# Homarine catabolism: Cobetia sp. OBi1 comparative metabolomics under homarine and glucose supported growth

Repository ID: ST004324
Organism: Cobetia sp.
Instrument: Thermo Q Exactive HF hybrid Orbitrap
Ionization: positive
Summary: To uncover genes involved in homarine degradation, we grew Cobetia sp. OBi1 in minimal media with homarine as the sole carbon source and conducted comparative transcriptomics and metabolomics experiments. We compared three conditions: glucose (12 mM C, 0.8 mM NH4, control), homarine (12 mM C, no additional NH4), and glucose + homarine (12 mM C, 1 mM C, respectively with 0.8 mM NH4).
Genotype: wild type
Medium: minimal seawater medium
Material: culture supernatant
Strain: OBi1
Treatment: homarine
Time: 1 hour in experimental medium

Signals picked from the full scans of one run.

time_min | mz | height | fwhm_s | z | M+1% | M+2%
14.62 | 230.140 | 2.1e4 | 32 | - | - | -
14.64 | 102.092 | 1.2e5 | 16 | - | - | -
14.64 | 196.108 | 1.1e5 | 4 | - | - | -
14.64 | 95.050 | 6.9e4 | 7 | - | - | -
14.67 | 75.101 | 1.9e5 | 12 | - | - | -
14.67 | 102.056 | 4.3e4 | 275 | - | - | -
14.70 | 122.007 | 1.8e5 | 17 | - | - | -
14.70 | 278.995 | 2.0e4 | 47 | - | - | -
14.72 | 118.087 | 1.5e5 | 25 | - | - | -
14.72 | 138.103 | 1.9e4 | 70 | - | - | -
14.75 | 75.101 | 1.8e5 | 36 | - | - | -
14.78 | 94.546 | 4.0e4 | 12 | - | - | -
14.81 | 84.064 | 1.2e5 | 306 | - | - | -
14.81 | 341.943 | 2.4e4 | 84 | - | - | -
14.82 | 118.087 | 1.5e5 | 13 | - | - | -
14.82 | 72.082 | 1.2e5 | 7 | - | - | -
14.84 | 412.391 | 3.7e4 | 6 | - | - | -
14.84 | 143.155 | 1.9e4 | 77 | - | - | -
14.86 | 104.108 | 7.4e4 | 37 | - | - | -
14.90 | 80.050 | 1.5e5 | 51 | - | - | -
14.90 | 72.082 | 1.3e5 | 25 | - | - | -
14.90 | 63.064 | 3.0e4 | 19 | - | - | -
14.90 | 179.997 | 1.9e4 | 13 | - | - | -
14.93 | 310.045 | 2.4e4 | 22 | - | - | -
14.93 | 97.065 | 2.2e4 | 42 | - | - | -
14.93 | 140.005 | 2.1e4 | 91 | - | - | -
14.95 | 94.546 | 4.5e4 | 21 | - | - | -
14.95 | 376.141 | 1.9e4 | 21 | - | - | -
14.96 | 102.092 | 1.2e5 | 33 | - | - | -
14.98 | 245.025 | 2.1e4 | 58 | - | - | -
14.99 | 95.050 | 8.8e4 | 26 | - | - | -
14.99 | 94.547 | 2.6e4 | 5 | - | - | -
14.99 | 85.052 | 1.8e4 | 21 | - | - | -
15.01 | 96.045 | 1.2e5 | 58 | - | - | -
15.03 | 300.977 | 3.1e4 | 16 | - | - | -
15.03 | 304.992 | 3.0e4 | 100 | - | - | -
15.03 | 71.050 | 2.0e4 | 95 | - | - | -
15.04 | 82.538 | 1.9e4 | 21 | - | - | -
15.07 | 167.107 | 2.0e4 | 153 | - | - | -
15.07 | 179.064 | 1.9e4 | 31 | - | - | -
